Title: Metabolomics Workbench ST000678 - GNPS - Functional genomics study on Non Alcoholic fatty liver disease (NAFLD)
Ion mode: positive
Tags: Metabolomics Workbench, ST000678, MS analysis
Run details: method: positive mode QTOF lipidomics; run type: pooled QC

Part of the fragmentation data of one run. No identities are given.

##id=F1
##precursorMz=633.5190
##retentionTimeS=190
mz  rel. int.
633.516  100
631.496  2
616.162  2
575.500  2
573.328  2
397.216  1
353.202  5
59.063  9
//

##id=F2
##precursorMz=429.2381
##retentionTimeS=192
mz  rel. int.
429.240  100
394.376  24
379.332  16
369.281  27
347.185  15
309.213  14
288.182  7
281.256  7
263.232  30
59.061  6
//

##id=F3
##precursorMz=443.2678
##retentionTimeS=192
mz  rel. int.
443.267  100
383.274  14
383.253  22
365.236  5
341.233  3
328.294  3
327.223  2
323.225  100
309.208  71
//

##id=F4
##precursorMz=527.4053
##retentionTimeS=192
mz  rel. int.
527.404  100
509.393  13
467.265  2
405.237  4
127.035  4
59.063  4
//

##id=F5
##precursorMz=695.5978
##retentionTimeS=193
mz  rel. int.
695.601  45
580.539  17
351.309  100
350.308  4
59.064  3
//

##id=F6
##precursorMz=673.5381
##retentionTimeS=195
mz  rel. int.
673.533  72
613.502  7
389.264  5
367.282  15
329.241  100
//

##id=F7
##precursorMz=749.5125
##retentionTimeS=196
mz  rel. int.
749.516  100
707.480  2
689.496  86
629.478  46
615.475  6
615.448  2
465.245  17
465.170  3
443.309  2
437.254  3
405.294  2
405.227  7
391.219  5
367.294  2
//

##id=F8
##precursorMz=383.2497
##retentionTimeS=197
mz  rel. int.
383.250  34
365.321  3
341.240  3
324.229  4
323.226  100
301.140  18
157.099  2
//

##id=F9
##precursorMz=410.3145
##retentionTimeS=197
mz  rel. int.
410.314  100
393.336  24
364.305  24
336.307  25
268.184  25
267.177  17
266.174  22
252.175  26
251.180  29
250.178  41
222.172  21
221.172  33
220.181  16
81.022  24
//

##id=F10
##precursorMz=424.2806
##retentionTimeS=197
mz  rel. int.
424.286  35
383.283  4
383.247  11
378.270  3
364.258  5
323.225  100
266.151  6
237.148  15
//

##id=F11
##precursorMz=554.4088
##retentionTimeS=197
mz  rel. int.
554.412  100
519.439  2
519.122  4
501.348  3
496.228  2
429.088  3
403.294  2
371.095  18
355.071  3
355.060  3
287.246  2
281.049  4
185.086  3
184.076  5
//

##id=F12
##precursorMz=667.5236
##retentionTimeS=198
mz  rel. int.
667.518  100
607.533  5
607.499  40
607.366  7
389.338  11
372.328  4
372.315  5
371.318  4
371.297  6
323.225  34
309.209  10
259.196  6
241.176  11
129.056  3
//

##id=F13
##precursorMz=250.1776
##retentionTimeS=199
mz  rel. int.
215.118  71
208.185  84
204.194  28
166.138  100
124.090  65
84.080  18
//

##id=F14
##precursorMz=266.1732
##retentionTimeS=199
mz  rel. int.
266.177  100
249.197  5
150.024  20
149.031  12
149.023  12
124.077  7
123.081  14
123.054  11
//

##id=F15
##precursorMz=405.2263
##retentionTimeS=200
mz  rel. int.
323.232  100
323.209  13
322.219  30
149.027  18
//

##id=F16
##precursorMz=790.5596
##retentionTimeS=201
mz  rel. int.
790.558  100
772.548  18
184.073  10
177.091  1
//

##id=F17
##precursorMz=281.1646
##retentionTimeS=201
mz  rel. int.
281.166  36
263.233  2
207.091  15
206.087  12
205.086  7
151.028  100
150.026  73
149.023  43
123.030  2
122.029  3
121.032  5
84.087  2
57.072  3
//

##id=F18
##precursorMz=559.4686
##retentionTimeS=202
mz  rel. int.
559.467  100
541.492  1
541.466  13
485.341  1
461.358  2
447.332  1
357.349  1
265.222  1
59.064  1
//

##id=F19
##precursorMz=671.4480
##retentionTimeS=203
mz  rel. int.
671.457  21
611.411  2
393.296  100
301.143  11
//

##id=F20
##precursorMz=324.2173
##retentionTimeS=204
mz  rel. int.
324.220  100
289.247  1
279.157  42
237.169  10
223.100  9
205.097  4
205.085  22
181.060  2
149.021  60
146.066  4
112.073  7
97.070  2
//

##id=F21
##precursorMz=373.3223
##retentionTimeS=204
mz  rel. int.
373.321  100
356.322  11
356.103  21
271.926  25
261.197  31
148.066  5
131.055  30
130.058  9
129.056  60
112.050  30
111.041  8
102.132  11
//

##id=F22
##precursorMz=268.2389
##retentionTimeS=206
mz  rel. int.
251.187  100
209.173  16
209.160  59
209.128  39
185.181  55
167.160  32
167.148  28
152.120  10
152.106  77
143.168  19
143.155  89
125.112  18
84.082  15
59.057  17
//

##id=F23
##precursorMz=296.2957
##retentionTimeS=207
mz  rel. int.
296.294  7
279.159  25
205.085  20
149.023  100
121.028  4
//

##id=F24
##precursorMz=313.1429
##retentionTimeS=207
mz  rel. int.
313.138  43
295.191  7
295.160  3
239.063  6
230.113  4
205.093  10
205.082  22
181.081  4
149.023  100
127.090  4
121.029  4
102.090  3
91.054  63
69.072  3
//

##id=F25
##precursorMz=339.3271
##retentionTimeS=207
mz  rel. int.
321.233  25
307.253  30
285.262  6
279.049  17
256.972  100
198.964  24
158.997  57
109.098  45
102.127  4
98.977  3
95.090  3
83.086  3
59.076  13
59.062  12
//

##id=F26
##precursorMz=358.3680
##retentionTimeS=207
mz  rel. int.
358.363  100
341.308  26
341.260  10
341.196  4
341.089  42
340.354  4
323.325  5
309.281  20
305.319  3
298.957  3
291.262  11
256.992  4
256.965  12
98.971  3
//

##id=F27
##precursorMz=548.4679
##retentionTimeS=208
mz  rel. int.
531.442  59
531.276  100
495.418  3
397.195  3
367.346  6
307.126  3
279.231  15
263.120  3
251.198  24
215.174  4
151.155  8
133.061  14
119.084  23
95.090  2
//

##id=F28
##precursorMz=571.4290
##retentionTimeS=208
mz  rel. int.
571.437  100
536.480  22
518.462  17
500.445  4
490.473  22
413.263  25
364.366  16
321.247  2
59.074  2
59.059  6
//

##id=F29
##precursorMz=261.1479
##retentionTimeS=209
mz  rel. int.
201.004  41
178.066  19
160.037  37
159.997  22
159.036  4
159.000  31
141.004  12
140.001  12
99.979  42
98.976  100
//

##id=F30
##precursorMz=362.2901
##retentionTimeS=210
mz  rel. int.
345.307  80
345.272  49
327.286  100
327.248  23
309.242  34
295.230  26
277.213  12
271.277  10
253.254  14
186.155  12
172.938  12
155.103  12
139.107  12
85.106  10
//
